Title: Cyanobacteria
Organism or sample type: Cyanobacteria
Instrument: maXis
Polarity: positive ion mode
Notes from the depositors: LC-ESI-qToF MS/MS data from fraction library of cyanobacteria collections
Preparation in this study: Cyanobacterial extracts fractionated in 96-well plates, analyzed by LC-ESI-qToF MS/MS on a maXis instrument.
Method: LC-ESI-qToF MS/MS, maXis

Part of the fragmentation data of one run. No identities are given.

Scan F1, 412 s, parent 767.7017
m=133.091 i=18, m=177.125 i=15, m=183.212 i=12, m=208.072 i=10, m=226.951 i=11, m=265.161 i=9, m=271.261 i=11, m=288.920 i=9, m=304.070 i=10, m=406.257 i=10, m=406.746 i=10, m=409.173 i=11, m=410.874 i=9, m=430.927 i=11, m=437.232 i=12, m=439.107 i=9, m=448.879 i=10, m=457.328 i=10, m=468.962 i=10, m=474.190 i=10, m=485.301 i=10, m=603.242 i=9, m=618.957 i=9, m=620.433 i=8, m=621.479 i=10, m=638.443 i=8, m=663.463 i=8, m=671.972 i=9, m=679.441 i=8, m=723.449 i=31, m=724.450 i=8, m=750.884 i=8, m=765.171 i=12, m=765.237 i=10, m=765.389 i=10, m=765.529 i=100

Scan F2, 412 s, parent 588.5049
m=93.943 i=38, m=111.044 i=50, m=111.080 i=58, m=129.092 i=49, m=134.097 i=42, m=135.081 i=48, m=148.104 i=38, m=166.079 i=40, m=196.128 i=66, m=197.102 i=45, m=210.105 i=100, m=211.111 i=38, m=234.180 i=43, m=275.115 i=47, m=287.131 i=39, m=288.066 i=47, m=296.697 i=37, m=301.228 i=37, m=317.216 i=46, m=319.140 i=50, m=325.161 i=37, m=385.811 i=38, m=424.282 i=56, m=437.220 i=57, m=448.222 i=42, m=498.107 i=38, m=553.466 i=45, m=555.457 i=43, m=565.622 i=37, m=568.452 i=49, m=570.338 i=37, m=571.335 i=38, m=572.333 i=43, m=585.482 i=95, m=586.426 i=50, m=586.475 i=59

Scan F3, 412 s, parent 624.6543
m=177.114 i=2, m=221.139 i=1, m=353.209 i=1, m=371.229 i=1, m=553.430 i=9, m=553.498 i=1, m=554.426 i=2, m=555.433 i=1, m=619.440 i=1, m=620.442 i=10, m=621.447 i=100, m=622.448 i=32

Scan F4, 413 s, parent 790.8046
m=114.139 i=32, m=117.091 i=23, m=131.068 i=31, m=133.086 i=100, m=183.212 i=23, m=221.138 i=62, m=226.952 i=28, m=237.150 i=24, m=253.119 i=31, m=265.181 i=28, m=286.324 i=31, m=359.327 i=24, m=366.312 i=22, m=425.669 i=31, m=447.909 i=34, m=468.997 i=24, m=481.267 i=24, m=510.394 i=26, m=522.844 i=24, m=527.440 i=25, m=554.431 i=25, m=561.297 i=22, m=576.420 i=24, m=584.874 i=31, m=641.549 i=24, m=669.798 i=27, m=689.122 i=27, m=703.872 i=28, m=707.487 i=37, m=708.503 i=38, m=746.149 i=21, m=756.547 i=28, m=757.042 i=25, m=773.568 i=46, m=774.562 i=38, m=787.494 i=24

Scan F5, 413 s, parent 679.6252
m=135.000 i=3, m=160.098 i=3, m=161.117 i=5, m=175.099 i=4, m=226.960 i=3, m=233.068 i=5, m=251.097 i=4, m=288.151 i=4, m=315.292 i=4, m=321.128 i=3, m=340.217 i=3, m=353.225 i=5, m=362.730 i=4, m=384.243 i=6, m=384.800 i=3, m=397.232 i=3, m=406.260 i=3, m=406.742 i=3, m=415.275 i=4, m=486.374 i=3, m=501.229 i=3, m=503.310 i=10, m=506.616 i=3, m=531.239 i=3, m=545.839 i=4, m=554.445 i=4, m=584.888 i=4, m=594.789 i=3, m=597.463 i=3, m=603.727 i=3, m=615.892 i=4, m=633.416 i=5, m=635.399 i=8, m=636.730 i=3, m=668.121 i=3, m=677.481 i=100

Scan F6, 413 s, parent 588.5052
m=75.052 i=27, m=125.056 i=28, m=148.121 i=23, m=150.101 i=23, m=157.100 i=27, m=163.111 i=27, m=181.083 i=24, m=196.131 i=44, m=209.012 i=26, m=209.110 i=37, m=210.102 i=75, m=212.104 i=22, m=233.070 i=25, m=310.218 i=26, m=319.133 i=23, m=324.167 i=25, m=345.205 i=23, m=363.162 i=27, m=416.239 i=29, m=424.283 i=24, m=425.294 i=32, m=442.286 i=37, m=486.813 i=23, m=509.720 i=23, m=528.734 i=27, m=529.347 i=23, m=547.352 i=58, m=568.450 i=28, m=568.831 i=22, m=570.333 i=100, m=571.337 i=40, m=571.487 i=23, m=572.335 i=42, m=585.481 i=58, m=586.325 i=23, m=586.477 i=41

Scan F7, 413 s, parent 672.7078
m=122.098 i=61, m=124.105 i=80, m=133.086 i=66, m=182.124 i=47, m=190.106 i=46, m=204.102 i=61, m=226.951 i=97, m=243.128 i=59, m=250.943 i=48, m=258.056 i=59, m=262.914 i=47, m=265.178 i=47, m=272.039 i=67, m=290.191 i=52, m=325.707 i=62, m=343.119 i=52, m=353.228 i=62, m=415.253 i=49, m=424.799 i=52, m=430.919 i=61, m=437.224 i=56, m=442.361 i=57, m=459.271 i=56, m=459.800 i=44, m=460.278 i=51, m=494.875 i=47, m=553.429 i=100, m=583.531 i=57, m=589.432 i=44, m=599.496 i=71, m=613.278 i=66, m=613.357 i=47, m=628.279 i=51, m=655.516 i=35, m=667.288 i=56, m=669.474 i=59

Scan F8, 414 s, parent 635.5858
m=154.078 i=2, m=166.089 i=3, m=177.108 i=2, m=251.077 i=2, m=263.107 i=2, m=265.158 i=3, m=277.099 i=3, m=302.860 i=4, m=303.108 i=3, m=315.301 i=2, m=340.218 i=2, m=362.232 i=9, m=362.921 i=3, m=363.214 i=3, m=371.223 i=3, m=381.174 i=3, m=384.241 i=2, m=385.244 i=3, m=426.736 i=2, m=459.293 i=3, m=501.331 i=2, m=512.242 i=2, m=513.332 i=2, m=542.246 i=3, m=547.343 i=2, m=552.239 i=2, m=553.442 i=3, m=574.782 i=3, m=591.374 i=12, m=591.952 i=2, m=592.380 i=4, m=602.860 i=3, m=615.318 i=2, m=633.184 i=2, m=633.453 i=100, m=633.579 i=3

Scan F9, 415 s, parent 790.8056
m=48.034 i=36, m=122.093 i=47, m=127.146 i=44, m=133.085 i=47, m=158.962 i=49, m=177.114 i=34, m=210.057 i=46, m=222.124 i=38, m=269.955 i=41, m=319.047 i=40, m=362.741 i=66, m=437.182 i=40, m=479.848 i=47, m=509.403 i=84, m=561.790 i=43, m=591.342 i=40, m=629.405 i=39, m=642.844 i=39, m=654.204 i=46, m=679.403 i=44, m=681.428 i=36, m=684.053 i=37, m=707.484 i=100, m=708.489 i=68, m=721.509 i=45, m=722.516 i=38, m=723.474 i=44, m=733.715 i=51, m=734.902 i=53, m=754.552 i=39, m=767.329 i=38, m=773.541 i=64, m=776.317 i=43, m=786.406 i=39, m=787.595 i=45, m=788.248 i=37

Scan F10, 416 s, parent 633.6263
m=141.160 i=21, m=158.964 i=19, m=189.041 i=20, m=226.948 i=44, m=253.143 i=24, m=335.228 i=18, m=349.177 i=21, m=362.236 i=27, m=362.736 i=27, m=401.114 i=21, m=417.001 i=22, m=449.270 i=21, m=457.310 i=21, m=459.316 i=22, m=470.250 i=18, m=487.348 i=20, m=510.437 i=16, m=518.202 i=23, m=532.035 i=19, m=547.316 i=20, m=553.414 i=24, m=553.444 i=34, m=570.852 i=21, m=575.420 i=18, m=591.382 i=100, m=592.386 i=35, m=592.469 i=22, m=617.342 i=22, m=617.417 i=19, m=629.500 i=21, m=630.382 i=18, m=630.488 i=22, m=631.337 i=22, m=631.440 i=47

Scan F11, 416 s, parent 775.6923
m=117.087 i=4, m=133.084 i=8, m=134.092 i=5, m=158.956 i=4, m=177.120 i=6, m=178.048 i=6, m=226.950 i=4, m=233.063 i=4, m=235.179 i=5, m=239.147 i=4, m=257.250 i=6, m=265.968 i=4, m=270.313 i=6, m=286.989 i=4, m=288.873 i=4, m=315.292 i=5, m=353.059 i=4, m=359.311 i=4, m=369.337 i=4, m=376.846 i=5, m=474.206 i=5, m=490.153 i=5, m=509.403 i=5, m=515.768 i=4, m=521.628 i=4, m=569.721 i=6, m=591.357 i=5, m=613.975 i=5, m=663.455 i=4, m=707.491 i=100, m=708.494 i=43, m=709.493 i=17, m=710.496 i=6, m=727.443 i=4, m=732.103 i=4, m=773.559 i=7

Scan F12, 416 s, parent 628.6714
m=133.085 i=30, m=177.107 i=70, m=221.137 i=41, m=226.950 i=32, m=285.252 i=35, m=288.920 i=36, m=299.944 i=43, m=355.062 i=33, m=400.330 i=30, m=416.254 i=32, m=424.886 i=31, m=435.215 i=30, m=448.220 i=34, m=451.224 i=39, m=468.185 i=36, m=470.211 i=33, m=492.212 i=30, m=494.186 i=40, m=495.311 i=41, m=506.202 i=32, m=507.228 i=31, m=510.387 i=30, m=519.213 i=33, m=539.223 i=33, m=549.273 i=32, m=573.131 i=34, m=576.337 i=39, m=596.253 i=33, m=611.468 i=100, m=611.596 i=30, m=612.497 i=30, m=613.484 i=38, m=626.294 i=31, m=626.332 i=30, m=626.407 i=31, m=626.506 i=34

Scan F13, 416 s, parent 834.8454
m=89.063 i=45, m=107.075 i=38, m=133.089 i=100, m=158.017 i=40, m=178.107 i=38, m=221.140 i=62, m=226.948 i=39, m=275.180 i=50, m=286.316 i=67, m=289.932 i=52, m=333.195 i=38, m=371.266 i=41, m=476.223 i=39, m=479.250 i=40, m=481.304 i=45, m=499.309 i=49, m=531.402 i=48, m=554.428 i=44, m=663.456 i=54, m=687.188 i=41, m=700.495 i=40, m=723.468 i=49, m=751.511 i=36, m=756.524 i=43, m=791.460 i=39, m=811.305 i=60, m=817.598 i=33

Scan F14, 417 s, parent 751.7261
m=133.089 i=38, m=167.111 i=40, m=253.153 i=38, m=340.227 i=38, m=440.419 i=38, m=509.304 i=38, m=589.663 i=36, m=619.432 i=91, m=636.409 i=47, m=685.509 i=73, m=686.512 i=100, m=702.260 i=38, m=707.482 i=66, m=711.363 i=40, m=747.567 i=97, m=748.561 i=70, m=749.565 i=53

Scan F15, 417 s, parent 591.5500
m=56.977 i=2, m=177.109 i=4, m=181.117 i=2, m=196.136 i=2, m=209.123 i=2, m=210.103 i=4, m=233.063 i=4, m=237.102 i=2, m=271.185 i=2, m=277.098 i=2, m=278.896 i=2, m=296.196 i=3, m=297.135 i=2, m=309.205 i=4, m=315.859 i=2, m=319.213 i=2, m=320.206 i=2, m=340.222 i=4, m=363.164 i=4, m=371.673 i=2, m=411.853 i=2, m=424.291 i=3, m=433.295 i=3, m=447.310 i=2, m=453.149 i=2, m=495.909 i=2, m=503.323 i=2, m=509.403 i=4, m=510.409 i=3, m=533.247 i=2, m=547.354 i=5, m=588.344 i=4, m=588.634 i=2, m=589.083 i=2, m=589.429 i=100, m=589.516 i=2

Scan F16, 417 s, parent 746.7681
m=127.146 i=35, m=133.086 i=54, m=175.095 i=38, m=177.112 i=67, m=183.209 i=41, m=191.108 i=34, m=267.117 i=38, m=286.311 i=41, m=309.197 i=63, m=362.236 i=44, m=371.216 i=41, m=373.174 i=44, m=375.302 i=40, m=381.985 i=35, m=413.372 i=40, m=419.320 i=35, m=425.815 i=37, m=476.283 i=36, m=514.788 i=39, m=530.824 i=38, m=562.091 i=46, m=575.405 i=37, m=600.530 i=37, m=607.101 i=34, m=655.490 i=37, m=665.990 i=44, m=666.776 i=38, m=678.466 i=35, m=681.436 i=35, m=685.459 i=45, m=709.372 i=61, m=718.743 i=36, m=729.532 i=100, m=735.067 i=40, m=743.490 i=41, m=744.820 i=47

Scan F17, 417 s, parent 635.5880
m=163.054 i=2, m=177.113 i=2, m=185.078 i=2, m=199.061 i=2, m=216.103 i=2, m=220.938 i=2, m=226.948 i=3, m=233.068 i=3, m=235.167 i=2, m=251.090 i=2, m=261.158 i=2, m=307.241 i=2, m=320.932 i=2, m=336.191 i=3, m=340.215 i=3, m=349.170 i=2, m=350.185 i=4, m=362.231 i=2, m=384.747 i=2, m=402.769 i=2, m=433.280 i=2, m=459.286 i=3, m=462.267 i=2, m=485.244 i=2, m=487.864 i=2, m=507.254 i=2, m=543.338 i=2, m=556.754 i=2, m=571.165 i=2, m=585.775 i=2, m=591.378 i=6, m=592.735 i=2, m=594.931 i=2, m=617.422 i=2, m=633.454 i=100, m=633.980 i=2

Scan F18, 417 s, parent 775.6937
m=133.084 i=5, m=141.091 i=5, m=177.108 i=7, m=200.949 i=5, m=221.136 i=6, m=226.960 i=6, m=229.080 i=4, m=270.315 i=4, m=276.287 i=4, m=309.214 i=4, m=311.114 i=5, m=315.311 i=4, m=347.195 i=6, m=353.210 i=4, m=397.246 i=5, m=413.012 i=4, m=485.293 i=5, m=505.101 i=4, m=573.331 i=5, m=589.851 i=5, m=630.107 i=5, m=641.979 i=4, m=678.562 i=4, m=681.208 i=4, m=696.897 i=4, m=707.419 i=6, m=707.492 i=100, m=707.597 i=8, m=707.734 i=4, m=708.347 i=4, m=708.492 i=31, m=709.493 i=21, m=729.500 i=4, m=730.548 i=5, m=772.481 i=4, m=773.555 i=8

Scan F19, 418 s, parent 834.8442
m=133.084 i=64, m=139.073 i=78, m=231.060 i=66, m=272.924 i=78, m=277.088 i=72, m=286.305 i=66, m=288.930 i=67, m=309.203 i=59, m=317.215 i=67, m=331.856 i=100, m=362.918 i=60, m=387.061 i=62, m=387.221 i=79, m=499.220 i=64, m=505.047 i=76, m=550.215 i=71, m=554.430 i=66, m=575.816 i=66, m=619.454 i=67, m=636.797 i=72, m=651.665 i=60, m=663.475 i=53, m=702.859 i=78, m=724.439 i=50, m=724.510 i=67, m=730.467 i=76, m=734.274 i=71, m=738.885 i=95, m=769.489 i=78, m=792.525 i=83, m=817.573 i=74, m=818.575 i=98

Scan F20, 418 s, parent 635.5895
m=93.067 i=2, m=133.087 i=2, m=177.107 i=2, m=221.140 i=2, m=226.950 i=2, m=239.138 i=2, m=249.114 i=2, m=257.058 i=2, m=303.108 i=2, m=322.989 i=3, m=323.160 i=2, m=340.712 i=2, m=349.180 i=5, m=350.176 i=2, m=364.929 i=2, m=367.179 i=2, m=397.214 i=2, m=414.834 i=2, m=448.776 i=2, m=479.833 i=3, m=506.667 i=2, m=517.409 i=2, m=553.427 i=3, m=564.272 i=2, m=567.235 i=2, m=577.440 i=2, m=591.381 i=3, m=591.578 i=2, m=592.386 i=2, m=593.384 i=2, m=596.043 i=2, m=603.323 i=2, m=632.417 i=3, m=633.454 i=100, m=633.631 i=2, m=633.838 i=2

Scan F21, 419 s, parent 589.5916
m=97.067 i=51, m=133.084 i=38, m=189.045 i=41, m=210.115 i=36, m=233.070 i=38, m=251.082 i=40, m=260.120 i=55, m=265.821 i=39, m=266.182 i=35, m=309.198 i=48, m=312.104 i=36, m=317.204 i=37, m=318.094 i=57, m=320.875 i=53, m=340.157 i=42, m=340.212 i=41, m=347.226 i=42, m=349.166 i=35, m=362.220 i=48, m=416.290 i=42, m=417.854 i=42, m=425.277 i=35, m=432.389 i=43, m=442.313 i=38, m=475.285 i=42, m=481.679 i=40, m=504.319 i=41, m=509.421 i=73, m=530.384 i=43, m=532.388 i=53, m=547.351 i=71, m=570.328 i=36, m=572.330 i=35, m=586.462 i=35, m=587.335 i=73, m=587.415 i=100

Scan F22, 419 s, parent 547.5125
m=209.146 i=4, m=233.066 i=4, m=235.210 i=4, m=245.927 i=4, m=258.285 i=5, m=259.162 i=4, m=263.129 i=4, m=271.155 i=5, m=276.194 i=4, m=284.191 i=3, m=295.138 i=3, m=296.183 i=9, m=309.199 i=7, m=318.201 i=4, m=340.223 i=4, m=345.203 i=4, m=357.220 i=3, m=363.168 i=5, m=371.220 i=3, m=390.848 i=3, m=401.138 i=4, m=409.147 i=3, m=412.341 i=3, m=429.151 i=4, m=453.280 i=4, m=462.434 i=4, m=465.382 i=3, m=479.189 i=3, m=490.307 i=4, m=500.853 i=4, m=503.323 i=6, m=529.358 i=5, m=545.402 i=100, m=545.488 i=6, m=545.536 i=4, m=547.516 i=5

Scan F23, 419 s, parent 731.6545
m=101.001 i=4, m=127.152 i=3, m=133.081 i=3, m=180.133 i=4, m=221.135 i=5, m=226.947 i=5, m=243.080 i=3, m=274.184 i=3, m=309.202 i=5, m=317.223 i=4, m=321.021 i=3, m=326.901 i=3, m=340.140 i=7, m=341.157 i=4, m=443.313 i=3, m=445.214 i=4, m=448.312 i=3, m=531.392 i=3, m=547.316 i=4, m=547.362 i=3, m=548.089 i=3, m=548.326 i=3, m=563.271 i=5, m=593.942 i=3, m=597.394 i=4, m=641.490 i=3, m=643.245 i=3, m=663.467 i=100, m=664.468 i=40, m=665.470 i=19, m=677.484 i=5, m=685.452 i=3, m=701.801 i=4, m=727.475 i=4, m=729.537 i=5, m=729.999 i=3

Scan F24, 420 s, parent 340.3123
m=109.102 i=33, m=140.032 i=28, m=149.063 i=35, m=161.065 i=28, m=162.978 i=29, m=171.035 i=23, m=174.069 i=33, m=183.074 i=30, m=189.044 i=66, m=196.088 i=30, m=205.103 i=33, m=207.055 i=25, m=221.066 i=23, m=227.104 i=61, m=233.070 i=100, m=240.235 i=26, m=247.120 i=31, m=249.125 i=61, m=251.087 i=24, m=252.163 i=23, m=256.848 i=23, m=259.088 i=38, m=272.017 i=25, m=272.911 i=30, m=277.098 i=49, m=278.089 i=23, m=284.188 i=26, m=301.199 i=23, m=303.108 i=30, m=307.129 i=27, m=318.208 i=42, m=318.711 i=26, m=321.124 i=41, m=328.241 i=25

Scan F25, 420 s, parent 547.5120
m=129.988 i=2, m=165.162 i=3, m=177.112 i=2, m=228.954 i=2, m=257.090 i=3, m=265.092 i=3, m=296.196 i=3, m=322.138 i=3, m=357.299 i=3, m=363.187 i=3, m=371.234 i=2, m=403.245 i=2, m=405.161 i=3, m=437.285 i=3, m=455.202 i=3, m=465.395 i=2, m=478.166 i=2, m=481.810 i=3, m=488.256 i=2, m=501.779 i=3, m=513.502 i=2, m=529.374 i=2, m=533.282 i=2, m=543.923 i=2, m=544.410 i=5, m=544.856 i=3, m=545.402 i=100, m=545.525 i=1

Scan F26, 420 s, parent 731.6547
m=127.146 i=7, m=133.086 i=5, m=177.115 i=3, m=178.115 i=3, m=181.195 i=6, m=183.210 i=8, m=184.213 i=4, m=207.211 i=3, m=209.040 i=3, m=221.140 i=5, m=229.963 i=3, m=265.164 i=3, m=288.933 i=3, m=309.195 i=5, m=320.879 i=3, m=340.143 i=16, m=341.185 i=4, m=371.220 i=4, m=444.193 i=4, m=445.217 i=3, m=446.213 i=6, m=547.333 i=8, m=580.226 i=4, m=587.182 i=3, m=633.433 i=4, m=648.215 i=3, m=662.943 i=3, m=663.327 i=3, m=663.466 i=100, m=664.466 i=47, m=664.599 i=3, m=665.469 i=11, m=688.508 i=3, m=727.466 i=3, m=728.455 i=3, m=729.531 i=19

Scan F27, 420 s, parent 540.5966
m=210.036 i=29, m=245.166 i=39, m=265.965 i=43, m=317.201 i=36, m=327.204 i=31, m=393.203 i=38, m=403.229 i=31, m=416.193 i=45, m=435.232 i=33, m=457.356 i=29, m=460.267 i=44, m=471.424 i=30, m=471.800 i=31, m=481.190 i=32, m=501.138 i=32, m=503.291 i=40, m=507.500 i=40, m=509.402 i=21, m=523.419 i=100, m=524.434 i=66, m=525.431 i=48, m=533.836 i=32

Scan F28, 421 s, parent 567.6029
m=91.059 i=2, m=133.085 i=18, m=150.124 i=2, m=177.112 i=12, m=178.117 i=2, m=181.200 i=2, m=183.209 i=4, m=184.216 i=2, m=195.122 i=2, m=219.120 i=2, m=221.138 i=8, m=222.139 i=2, m=239.143 i=2, m=240.154 i=2, m=265.166 i=6, m=267.179 i=2, m=271.263 i=2, m=272.267 i=2, m=283.175 i=4, m=309.189 i=4, m=315.289 i=6, m=316.302 i=2, m=318.218 i=1, m=327.207 i=2, m=328.208 i=2, m=353.214 i=3, m=371.227 i=60, m=371.285 i=2, m=372.231 i=9, m=404.148 i=1, m=416.317 i=3, m=509.398 i=2, m=553.432 i=100, m=554.432 i=21, m=555.433 i=3, m=565.366 i=8

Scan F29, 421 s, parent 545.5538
m=117.095 i=27, m=121.101 i=26, m=128.074 i=41, m=133.079 i=34, m=149.024 i=32, m=193.146 i=39, m=262.916 i=26, m=283.178 i=32, m=296.688 i=30, m=305.163 i=35, m=318.203 i=35, m=319.145 i=32, m=341.114 i=25, m=349.861 i=25, m=350.121 i=30, m=387.248 i=27, m=415.729 i=25, m=457.308 i=26, m=461.270 i=25, m=481.346 i=29, m=496.967 i=27, m=500.491 i=27, m=502.491 i=30, m=523.336 i=25, m=524.903 i=34, m=529.361 i=34, m=529.810 i=39, m=536.296 i=25, m=538.506 i=30, m=542.312 i=17, m=543.281 i=32, m=543.383 i=100, m=543.777 i=34

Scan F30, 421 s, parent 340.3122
m=136.943 i=32, m=137.094 i=44, m=145.016 i=35, m=161.065 i=38, m=163.028 i=43, m=183.074 i=100, m=188.088 i=41, m=189.042 i=67, m=191.044 i=39, m=205.091 i=45, m=205.964 i=46, m=220.143 i=56, m=233.077 i=40, m=248.115 i=56, m=249.116 i=88, m=255.055 i=41, m=259.084 i=44, m=260.105 i=44, m=262.126 i=33, m=272.949 i=48, m=277.090 i=79, m=278.099 i=36, m=280.163 i=50, m=294.984 i=38, m=296.685 i=35, m=297.065 i=42, m=303.102 i=53, m=318.199 i=49, m=319.095 i=40, m=321.115 i=36, m=321.142 i=57, m=321.245 i=43, m=322.137 i=44, m=324.190 i=52, m=329.196 i=37, m=338.338 i=49

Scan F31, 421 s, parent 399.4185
m=97.106 i=58, m=133.080 i=44, m=158.958 i=48, m=166.091 i=50, m=188.102 i=45, m=241.822 i=44, m=263.952 i=39, m=265.954 i=46, m=307.174 i=63, m=315.194 i=36, m=317.207 i=36, m=333.183 i=47, m=355.210 i=37, m=356.866 i=36, m=360.861 i=46, m=365.248 i=100, m=365.733 i=47, m=375.117 i=46, m=377.092 i=41, m=378.225 i=40, m=381.300 i=38, m=392.658 i=55, m=393.209 i=47

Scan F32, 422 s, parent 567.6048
m=107.968 i=1, m=111.114 i=2, m=131.069 i=2, m=133.085 i=13, m=134.089 i=2, m=161.121 i=1, m=177.111 i=17, m=178.115 i=1, m=183.209 i=4, m=184.216 i=2, m=221.139 i=6, m=222.143 i=3, m=226.945 i=1, m=265.164 i=3, m=271.263 i=2, m=272.269 i=1, m=283.173 i=5, m=288.932 i=1, m=309.192 i=2, m=315.289 i=5, m=327.198 i=3, m=353.213 i=3, m=371.228 i=47, m=372.231 i=4, m=373.229 i=1, m=403.350 i=1, m=416.313 i=2, m=465.368 i=2, m=465.561 i=1, m=509.409 i=2, m=553.431 i=100, m=554.296 i=1, m=554.435 i=21, m=554.510 i=1, m=555.428 i=3, m=565.367 i=3

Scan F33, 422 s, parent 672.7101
m=111.116 i=72, m=133.087 i=78, m=135.080 i=63, m=177.115 i=63, m=185.072 i=53, m=220.938 i=75, m=226.954 i=53, m=262.925 i=51, m=347.264 i=63, m=350.177 i=60, m=357.110 i=62, m=398.920 i=66, m=399.851 i=68, m=446.401 i=62, m=468.257 i=57, m=468.907 i=68, m=502.322 i=51, m=567.764 i=53, m=568.447 i=53, m=577.405 i=90, m=600.524 i=62, m=614.490 i=81, m=617.438 i=68, m=617.770 i=62, m=648.092 i=87, m=655.513 i=100, m=656.375 i=66, m=656.456 i=56, m=656.502 i=46

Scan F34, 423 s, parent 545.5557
m=105.072 i=34, m=105.105 i=47, m=147.087 i=35, m=170.151 i=32, m=186.125 i=34, m=221.144 i=34, m=225.007 i=37, m=226.978 i=38, m=233.068 i=38, m=234.991 i=28, m=288.928 i=31, m=296.190 i=27, m=301.902 i=33, m=319.161 i=27, m=360.320 i=28, m=367.039 i=28, m=395.168 i=39, m=407.296 i=29, m=407.778 i=31, m=426.136 i=27, m=451.179 i=42, m=460.140 i=36, m=483.756 i=33, m=487.338 i=23, m=503.342 i=39, m=512.084 i=29, m=512.286 i=42, m=519.359 i=29, m=526.228 i=28, m=526.360 i=28, m=530.358 i=27, m=537.608 i=28, m=543.383 i=100

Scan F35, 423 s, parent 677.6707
m=129.990 i=33, m=190.920 i=26, m=245.115 i=27, m=290.927 i=26, m=315.196 i=28, m=324.892 i=27, m=342.040 i=43, m=349.177 i=63, m=350.184 i=38, m=401.937 i=28, m=415.269 i=29, m=425.324 i=29, m=443.264 i=37, m=455.857 i=25, m=459.304 i=27, m=500.916 i=28, m=508.304 i=32, m=509.022 i=30, m=529.348 i=30, m=533.267 i=29, m=553.431 i=35, m=591.375 i=55, m=592.692 i=27, m=597.442 i=28, m=601.399 i=30, m=610.962 i=27, m=613.926 i=27, m=617.423 i=42, m=619.422 i=27, m=621.442 i=30, m=629.269 i=28, m=635.403 i=100, m=636.408 i=49, m=648.257 i=34, m=663.446 i=25, m=675.475 i=46

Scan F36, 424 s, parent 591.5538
m=107.087 i=2, m=133.091 i=1, m=151.071 i=1, m=178.119 i=1, m=226.945 i=1, m=263.173 i=1, m=293.215 i=1, m=306.824 i=1, m=309.200 i=1, m=312.187 i=1, m=318.197 i=2, m=318.699 i=1, m=326.191 i=1, m=337.141 i=1, m=349.175 i=1, m=350.191 i=1, m=387.767 i=1, m=393.209 i=1, m=415.273 i=1, m=421.365 i=1, m=425.283 i=1, m=425.939 i=1, m=514.983 i=1, m=519.436 i=1, m=523.411 i=1, m=547.352 i=3, m=548.355 i=1, m=556.765 i=1, m=573.327 i=1, m=580.208 i=1, m=587.391 i=1, m=588.743 i=1, m=589.253 i=1, m=589.302 i=1, m=589.428 i=100, m=589.801 i=1

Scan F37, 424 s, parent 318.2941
m=139.047 i=29, m=143.125 i=28, m=145.019 i=22, m=160.056 i=23, m=161.069 i=22, m=175.055 i=22, m=183.082 i=48, m=189.052 i=34, m=205.093 i=66, m=227.100 i=84, m=233.071 i=67, m=239.115 i=26, m=249.913 i=23, m=251.072 i=22, m=252.076 i=28, m=256.210 i=22, m=259.090 i=21, m=260.103 i=20, m=277.092 i=100, m=278.094 i=28, m=283.207 i=27, m=296.194 i=38, m=296.690 i=48, m=303.126 i=28, m=316.106 i=16, m=316.233 i=34

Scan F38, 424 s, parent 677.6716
m=135.001 i=26, m=164.982 i=26, m=165.012 i=30, m=179.140 i=28, m=199.153 i=31, m=207.061 i=29, m=233.065 i=34, m=251.088 i=30, m=266.963 i=34, m=289.232 i=29, m=315.051 i=42, m=334.109 i=26, m=341.087 i=34, m=347.018 i=31, m=349.182 i=100, m=350.175 i=60, m=350.213 i=31, m=350.887 i=51, m=368.199 i=28, m=424.204 i=25, m=459.287 i=27, m=504.365 i=32, m=540.870 i=29, m=575.693 i=36, m=591.376 i=40, m=614.328 i=36, m=617.414 i=32, m=618.421 i=42, m=623.373 i=33, m=630.772 i=29, m=631.342 i=32, m=635.402 i=79, m=657.336 i=27, m=667.846 i=34, m=675.372 i=32, m=675.459 i=37

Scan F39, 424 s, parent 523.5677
m=72.009 i=2, m=94.063 i=3, m=127.033 i=2, m=131.073 i=3, m=133.085 i=20, m=135.105 i=2, m=152.095 i=2, m=175.089 i=2, m=177.111 i=17, m=183.211 i=9, m=221.135 i=4, m=226.956 i=3, m=271.260 i=5, m=283.175 i=3, m=285.273 i=2, m=308.262 i=3, m=309.188 i=5, m=315.287 i=10, m=316.292 i=4, m=327.201 i=71, m=327.929 i=3, m=328.204 i=17, m=329.208 i=2, m=349.164 i=2, m=386.174 i=3, m=390.228 i=3, m=421.348 i=3, m=464.504 i=2, m=466.384 i=2, m=502.191 i=3, m=507.224 i=3, m=509.404 i=100, m=510.404 i=25, m=511.409 i=3, m=518.892 i=2, m=521.339 i=4

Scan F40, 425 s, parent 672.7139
m=122.092 i=35, m=133.001 i=31, m=151.037 i=62, m=227.110 i=35, m=243.936 i=30, m=259.949 i=33, m=262.924 i=38, m=265.959 i=29, m=273.116 i=44, m=278.117 i=37, m=296.190 i=39, m=298.173 i=33, m=349.176 i=100, m=350.183 i=34, m=352.242 i=31, m=379.196 i=28, m=386.190 i=31, m=397.240 i=31, m=417.254 i=46, m=430.200 i=40, m=464.243 i=28, m=510.303 i=35, m=523.302 i=40, m=589.500 i=30, m=606.852 i=31, m=609.374 i=29, m=619.415 i=31, m=623.915 i=30, m=631.402 i=29, m=635.759 i=28, m=655.502 i=28, m=656.510 i=29, m=670.404 i=29
